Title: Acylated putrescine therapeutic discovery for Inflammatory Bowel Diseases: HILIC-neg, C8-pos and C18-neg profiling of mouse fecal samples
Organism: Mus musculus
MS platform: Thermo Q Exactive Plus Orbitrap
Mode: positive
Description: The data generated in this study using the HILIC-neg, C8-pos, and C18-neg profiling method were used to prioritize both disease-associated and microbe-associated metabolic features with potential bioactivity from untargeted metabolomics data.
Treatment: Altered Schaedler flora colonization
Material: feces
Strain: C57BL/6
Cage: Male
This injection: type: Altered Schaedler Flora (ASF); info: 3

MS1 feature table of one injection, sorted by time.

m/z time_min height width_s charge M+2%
812.604 8.64 4.4e5 4 1 -
673.000 8.64 3.9e5 9 - -
279.232 8.64 2.4e5 13 - -
613.962 8.65 5.0e5 8 2 -
672.749 8.65 5.0e5 9 2 -
625.424 8.65 2.8e5 3 1 -
828.282 8.65 2.5e5 7 - -
592.530 8.65 2.2e5 4 1 -
561.488 8.66 1.1e6 3 1 9
578.514 8.66 1.1e6 4 1 -
806.567 8.66 1.0e6 5 1 -
812.938 8.66 5.5e5 9 3 -
409.383 8.66 4.3e5 6 1 -
661.492 8.66 3.7e5 8 - -
583.470 8.66 3.3e5 4 1 -
754.634 8.66 2.3e5 4 1 -
661.743 8.66 5.4e5 8 - -
720.279 8.66 2.1e5 7 2 -
808.584 8.67 7.9e5 5 - -
742.538 8.67 4.1e5 5 1 -
543.477 8.67 2.7e5 4 1 -
757.554 8.67 2.3e5 5 - -
718.574 8.67 2.2e5 6 - -
798.932 8.67 4.1e5 9 - -
603.457 8.68 7.0e5 9 - -
614.213 8.68 6.3e5 8 2 -
661.993 8.68 4.9e5 8 - -
650.987 8.68 4.8e5 8 - -
809.588 8.68 4.1e5 5 - -
812.625 8.69 1.1e6 4 1 18
790.640 8.69 9.9e5 4 1 14
797.929 8.69 7.7e5 9 - -
756.551 8.69 5.6e5 4 - -
880.590 8.69 3.0e5 4 1 -
603.535 8.69 2.4e5 4 1 -
798.597 8.69 8.0e5 8 - -
698.266 8.69 3.0e5 8 - -
588.533 8.69 2.2e5 4 - -
566.551 8.69 2.1e5 4 1 -
650.736 8.70 6.2e5 9 1 -
603.708 8.70 3.8e5 8 - -
662.244 8.70 3.4e5 7 - -
861.302 8.70 2.8e5 7 3 -
650.485 8.70 3.9e5 9 - -
640.231 8.70 2.9e5 7 - -
698.517 8.70 2.8e5 7 - -
709.273 8.70 2.4e5 8 - -
698.015 8.70 2.0e5 7 - -
602.955 8.70 6.3e5 8 1 -
651.237 8.71 2.5e5 9 - -
603.206 8.72 9.4e5 9 1 -
639.729 8.72 6.0e5 7 - -
612.533 8.72 2.2e5 4 1 -
735.540 8.72 2.1e5 5 1 -
383.367 8.72 1.1e6 5 1 -
599.407 8.72 5.6e5 5 1 -
904.591 8.72 3.5e5 4 1 19
846.627 8.72 3.0e5 7 3 -
803.564 8.72 2.6e5 4 - -
707.558 8.72 2.2e5 3 1 -
798.263 8.73 9.7e5 9 - -
639.980 8.73 4.7e5 8 - -
847.296 8.73 3.3e5 6 - -
832.620 8.73 3.0e5 8 - -
564.535 8.73 2.8e5 8 1 -
591.440 8.74 2.3e5 6 - -
687.511 8.74 3.8e5 6 - -
731.607 8.74 4.3e5 4 - -
526.519 8.74 3.7e5 5 1 -
622.541 8.74 2.8e5 5 1 -
608.469 8.74 2.5e5 4 - -
770.614 8.74 2.5e5 3 1 -
488.446 8.74 2.1e5 3 1 -
676.755 8.74 2.1e5 7 - -
772.585 8.75 7.2e5 4 1 14
792.596 8.75 5.2e5 5 - -
558.509 8.75 4.3e5 4 1 -
687.259 8.75 3.7e5 8 2 -
629.453 8.75 3.2e5 5 1 16
627.535 8.75 3.6e5 5 1 -
563.465 8.76 7.3e5 5 1 -
629.224 8.76 2.7e5 6 - -
831.951 8.76 2.7e5 9 3 -
628.472 8.76 4.2e5 8 2 -
649.517 8.76 2.6e5 3 - -
676.504 8.77 3.7e5 7 - -
687.009 8.77 2.4e5 8 - -
748.527 8.77 2.3e5 3 1 -
628.723 8.77 5.7e5 9 - -
551.425 8.77 4.8e5 7 - -
676.253 8.77 4.3e5 9 - -
637.458 8.78 3.0e5 4 1 -
796.585 8.78 2.3e5 4 1 -
662.513 8.78 2.3e5 4 1 -
665.246 8.78 4.5e5 9 - -
895.659 8.78 2.1e5 8 - -
712.776 8.78 2.1e5 9 - -
617.716 8.79 8.2e5 9 1 -
676.002 8.79 3.1e5 6 - -
817.276 8.80 5.2e5 9 3 -
664.996 8.80 3.3e5 8 2 -
596.524 8.80 2.9e5 6 - -
665.748 8.80 2.4e5 7 - -
617.466 8.80 6.0e5 7 2 -
601.478 8.80 5.0e5 5 1 -
723.537 8.80 3.4e5 6 - -
693.563 8.81 3.4e5 5 - -
618.218 8.81 3.3e5 8 - -
700.527 8.82 9.0e5 4 1 13
701.770 8.82 3.1e5 6 - -
866.308 8.82 2.6e5 6 - -
867.544 8.82 2.3e5 3 1 -
880.984 8.82 2.2e5 7 3 -
742.574 8.82 8.3e5 4 1 -
850.555 8.82 2.9e5 3 1 -
796.626 8.82 2.7e5 4 1 -
767.577 8.82 7.7e5 4 - -
654.240 8.82 4.6e5 7 2 -
476.446 8.82 4.2e5 4 1 -
725.530 8.83 3.9e5 4 - -
653.989 8.83 3.5e5 7 2 -
788.556 8.83 2.0e5 4 1 -
744.589 8.84 4.6e5 5 1 -
663.495 8.84 3.6e5 3 1 -
866.643 8.84 2.1e5 8 - -
810.601 8.84 9.6e5 6 1 -
724.526 8.84 8.0e5 3 - -
692.405 8.84 6.2e5 3 1 -
658.540 8.84 3.6e5 3 1 -
643.233 8.85 5.4e5 8 - -
366.139 8.85 3.7e5 7 1 -
761.556 8.85 2.6e5 4 1 -
660.577 8.85 3.2e5 6 - -
675.567 8.86 7.4e5 3 1 18
851.298 8.86 2.2e5 7 3 -
337.273 8.86 8.8e5 3 1 -
779.563 8.86 6.0e5 4 1 17
599.502 8.86 5.3e5 3 1 -
692.906 8.86 4.8e5 3 2 -
537.488 8.86 2.5e5 8 - -
774.607 8.86 2.2e5 3 1 -
690.512 8.86 2.2e5 8 2 -
865.974 8.86 2.0e5 8 1 -
691.264 8.86 2.4e5 3 - -
702.021 8.86 2.2e5 7 - -
566.551 8.87 4.9e5 4 1 -
642.982 8.87 3.6e5 8 2 -
683.502 8.87 2.8e5 4 - -
809.603 8.87 2.2e5 3 - -
588.533 8.87 3.1e5 6 1 -
591.440 8.88 2.6e5 6 1 -
514.519 8.89 3.7e5 3 - -
772.629 8.89 6.8e5 4 1 -
690.763 8.89 3.5e5 6 - -
423.398 8.89 3.3e5 3 1 -
679.506 8.89 2.6e5 6 2 -
584.525 8.90 9.7e5 4 1 9
842.671 8.90 7.1e5 4 1 -
836.957 8.90 5.0e5 7 - -
679.756 8.90 4.6e5 6 - -
837.292 8.90 3.6e5 9 - -
589.480 8.90 1.1e6 4 1 8
632.227 8.90 6.4e5 9 2 -
631.976 8.90 5.4e5 7 - -
705.413 8.91 5.7e5 4 2 -
748.585 8.91 3.0e5 4 1 -
814.505 8.91 2.5e5 5 - -
798.600 8.92 2.5e5 5 - -
826.638 8.93 4.2e5 4 1 -
836.624 8.93 3.8e5 7 1 -
749.553 8.93 2.6e5 4 - -
804.655 8.93 2.3e5 4 1 -
763.568 8.93 3.5e5 4 1 18
834.600 8.93 2.8e5 4 - -
385.383 8.93 2.5e5 6 1 -
572.525 8.93 2.2e5 6 1 -
668.750 8.94 3.8e5 8 - -
669.001 8.94 2.9e5 7 - -
668.499 8.94 2.2e5 7 1 -
610.483 8.94 2.7e5 5 - -
705.274 8.94 2.3e5 7 - -
705.525 8.94 2.2e5 7 - -
613.423 8.95 9.0e5 4 1 12
652.659 8.95 2.3e5 3 1 -
657.494 8.95 2.1e5 7 1 -
602.426 8.95 5.8e5 6 - -
577.480 8.95 4.2e5 5 1 -
750.542 8.95 3.8e5 4 1 29
657.744 8.95 3.7e5 8 2 -
506.501 8.95 3.5e5 4 - -
792.590 8.95 3.0e5 4 1 -
627.496 8.95 2.7e5 4 - -
545.491 8.96 1.2e6 4 1 8
657.994 8.96 3.2e5 7 - -
554.551 8.96 8.1e5 4 1 10
646.487 8.96 3.2e5 9 - -
505.498 8.97 8.9e5 4 - -
580.530 8.97 3.3e5 3 1 -
563.503 8.97 5.7e5 4 1 9
769.593 8.97 2.2e5 3 - -
726.543 8.98 2.3e5 6 - -
744.554 8.98 8.3e5 4 1 13
718.574 8.98 3.5e5 3 - -
647.239 8.98 3.3e5 4 - -
770.605 8.98 2.7e5 5 1 -
694.267 8.98 2.4e5 6 - -
676.527 8.99 5.1e5 4 - -
590.548 8.99 2.2e5 4 1 -
720.590 8.99 4.8e5 4 - -
832.582 9.00 2.7e5 3 - -
568.567 9.00 2.2e5 7 - -
838.638 9.00 2.1e5 3 1 -
768.554 9.01 4.4e5 3 1 -
677.530 9.01 2.2e5 4 1 -
855.970 9.01 2.2e5 7 3 -
737.554 9.02 9.8e5 4 1 -
646.737 9.02 5.9e5 8 - -
646.988 9.02 4.2e5 9 - -
576.506 9.02 3.4e5 5 - -
732.598 9.02 3.8e5 4 1 13
683.261 9.02 2.8e5 6 2 -
651.567 9.03 2.1e5 5 1 -
575.503 9.04 7.5e5 5 - -
593.514 9.04 2.2e5 3 1 -
774.601 9.04 5.6e5 5 1 -
337.273 9.04 5.5e5 3 1 -
314.277 9.04 2.1e5 5 - -
672.254 9.05 3.1e5 6 2 -
614.552 9.05 2.3e5 9 - -
983.875 9.05 7.1e5 3 1 28
613.550 9.05 2.4e5 4 - -
612.591 9.06 3.2e5 3 1 -
504.478 9.06 4.4e5 3 1 -
699.915 9.06 3.6e5 3 1 -
366.139 9.06 2.4e5 5 1 -
634.574 9.07 2.4e5 3 - -
864.654 9.07 2.1e5 3 1 -
699.413 9.07 4.8e5 3 - -
495.417 9.08 9.8e5 4 1 8
672.504 9.08 2.1e5 9 - -
565.567 9.08 8.0e5 4 1 9
661.248 9.08 4.1e5 8 - -
790.560 9.08 3.1e5 7 - -
660.997 9.08 2.9e5 9 1 -
697.771 9.10 2.0e5 7 - -
661.498 9.10 3.3e5 7 - -
746.606 9.11 1.0e6 5 1 13
399.399 9.11 5.6e5 5 1 -
828.521 9.11 4.8e5 3 1 18
592.449 9.11 2.4e5 4 - -
631.413 9.11 2.1e5 4 1 -
661.749 9.12 2.3e5 6 - -
744.590 9.12 9.9e5 4 1 -
569.433 9.12 4.0e5 3 1 -
624.499 9.12 2.6e5 6 - -
475.415 9.13 9.4e5 4 1 4
419.352 9.13 3.5e5 4 1 -
589.531 9.13 3.0e5 3 1 -
531.477 9.13 2.7e5 4 1 -
578.530 9.13 2.7e5 4 - -
665.510 9.13 2.4e5 3 1 -
656.618 9.13 5.0e5 4 1 15
509.529 9.13 4.0e5 4 1 -
526.556 9.13 2.7e5 3 1 -
686.764 9.13 2.3e5 6 - -
770.569 9.14 2.9e5 4 1 -
759.617 9.15 8.5e5 4 1 -
814.622 9.15 3.3e5 4 - -
660.557 9.15 2.5e5 4 1 -
752.560 9.15 2.1e5 6 - -
677.583 9.16 2.3e5 3 1 -
601.519 9.16 8.1e5 4 1 10
339.289 9.16 5.9e5 4 1 -
337.273 9.16 4.9e5 4 1 -
619.529 9.16 4.8e5 3 - -
762.559 9.16 2.9e5 4 - -
676.010 9.16 2.5e5 5 - -
563.446 9.16 2.0e5 3 1 -
674.942 9.17 3.3e5 3 - -
676.260 9.17 3.4e5 1 - -
607.391 9.18 2.3e5 4 1 -
713.608 9.18 2.2e5 4 1 -
701.409 9.19 8.2e5 5 1 15
1000.788 9.19 5.4e5 4 1 28
736.543 9.19 4.3e5 4 1 -
674.439 9.19 4.2e5 3 1 -
708.511 9.19 3.6e5 4 - -
735.590 9.19 3.2e5 4 - -
655.566 9.19 4.2e5 3 - -
675.759 9.19 2.8e5 9 - -
730.634 9.19 2.4e5 3 1 -
898.518 9.19 2.3e5 5 - -
682.634 9.19 4.5e5 5 1 14
687.016 9.19 2.1e5 2 - -
554.551 9.20 4.3e5 5 1 -
800.616 9.20 2.0e5 4 - -
677.548 9.20 2.4e5 3 1 -
656.569 9.20 2.2e5 4 - -
600.556 9.21 1.1e6 4 1 9
313.273 9.21 1.0e6 6 - -
846.694 9.21 5.8e5 3 - -
607.470 9.21 4.7e5 4 1 -
949.538 9.22 3.1e5 5 3 -
950.541 9.22 3.1e5 3 - -
674.514 9.24 4.7e5 4 1 15
728.559 9.24 4.9e5 5 1 15
688.608 9.24 3.9e5 6 - -
802.677 9.26 1.0e6 3 1 18
746.570 9.26 7.3e5 4 1 14
629.512 9.26 2.9e5 4 1 -
624.556 9.26 2.5e5 4 1 -
752.559 9.27 4.5e5 4 1 -
810.599 9.27 4.0e5 4 1 -
706.923 9.27 3.8e5 4 2 -
789.585 9.27 2.9e5 4 - -
706.421 9.28 5.2e5 3 - -
366.140 9.28 2.4e5 5 - -
761.606 9.29 3.5e5 3 - -
668.655 9.29 2.4e5 4 1 -
667.527 9.30 2.5e5 4 - -
850.675 9.31 3.2e5 4 - -
656.619 9.32 1.0e6 4 1 10
678.601 9.32 9.1e5 4 1 -
649.517 9.32 2.2e5 3 1 -
817.613 9.33 3.3e5 3 1 21
577.518 9.33 7.0e5 4 - -
633.486 9.34 8.9e5 4 1 11
339.289 9.34 4.2e5 3 1 -
542.551 9.34 3.0e5 3 1 -
1006.741 9.34 2.8e5 3 1 -
822.643 9.35 5.1e5 4 1 -
670.635 9.35 3.8e5 3 1 14
598.462 9.35 8.7e5 3 1 -
428.425 9.35 6.5e5 3 1 -
814.633 9.35 3.4e5 6 1 -
800.661 9.35 2.9e5 3 1 -
603.418 9.36 5.7e5 4 1 11
411.399 9.36 3.7e5 3 1 -
580.546 9.36 1.2e6 3 1 11
594.561 9.36 2.4e5 3 1 -
545.509 9.37 3.5e5 3 1 -
581.436 9.37 2.9e5 3 1 -
682.635 9.37 8.4e5 4 1 12
705.620 9.37 3.7e5 4 1 -
598.559 9.38 6.6e5 4 1 28
599.501 9.38 3.1e5 4 1 -
552.514 9.38 2.2e5 3 - -
811.669 9.38 2.2e5 4 1 -
704.617 9.39 7.2e5 4 - -
700.646 9.39 2.1e5 4 1 -
492.478 9.39 9.5e5 3 1 7
551.540 9.40 1.1e6 4 1 10
601.517 9.40 4.2e5 3 1 -
582.582 9.40 3.7e5 4 1 -
831.696 9.40 2.5e5 4 - -
880.686 9.40 3.0e5 3 1 -
573.522 9.41 4.9e5 4 1 -
497.433 9.41 4.4e5 3 - -
533.529 9.41 3.9e5 4 - -
579.534 9.41 3.3e5 4 - -
578.530 9.42 3.7e5 5 - -
605.512 9.42 2.5e5 6 1 -
866.670 9.42 7.0e5 3 1 -
844.688 9.42 5.5e5 4 1 -
765.585 9.44 6.2e5 3 1 18
760.630 9.44 2.1e5 3 1 18
603.534 9.45 3.6e5 4 1 -
838.674 9.46 1.2e6 4 1 16
659.501 9.46 1.0e6 4 1 14
545.509 9.46 5.4e5 3 1 10
339.289 9.46 4.1e5 4 1 -
816.693 9.46 8.2e5 3 1 -
585.501 9.47 7.8e5 4 1 15
594.582 9.48 3.6e5 4 1 -
640.624 9.49 1.0e6 4 1 10
662.606 9.49 9.0e5 4 1 10
642.586 9.49 5.4e5 5 1 12
463.451 9.50 2.7e5 3 1 -
824.659 9.50 2.0e5 4 - -
480.478 9.50 3.4e5 4 1 -
596.598 9.50 2.4e5 8 - -
485.433 9.51 3.1e5 3 1 -
279.232 9.51 2.5e5 5 1 -
593.598 9.52 4.6e5 4 1 -
692.616 9.52 8.2e5 3 1 10
670.634 9.52 7.7e5 4 1 11
730.575 9.54 5.2e5 4 1 17
575.501 9.54 2.1e5 3 1 -
688.621 9.55 4.7e5 3 1 12
628.552 9.55 2.4e5 4 1 -
660.590 9.55 2.0e5 5 1 -
791.601 9.56 6.1e5 3 1 22
666.640 9.56 5.0e5 4 1 -
577.517 9.56 2.0e5 4 - -
669.543 9.56 8.9e5 4 1 11
684.650 9.56 5.5e5 4 1 -
857.605 9.56 2.4e5 3 1 26
884.658 9.56 2.1e5 4 1 25
638.608 9.56 2.1e5 7 1 -
664.588 9.57 7.0e5 3 1 12
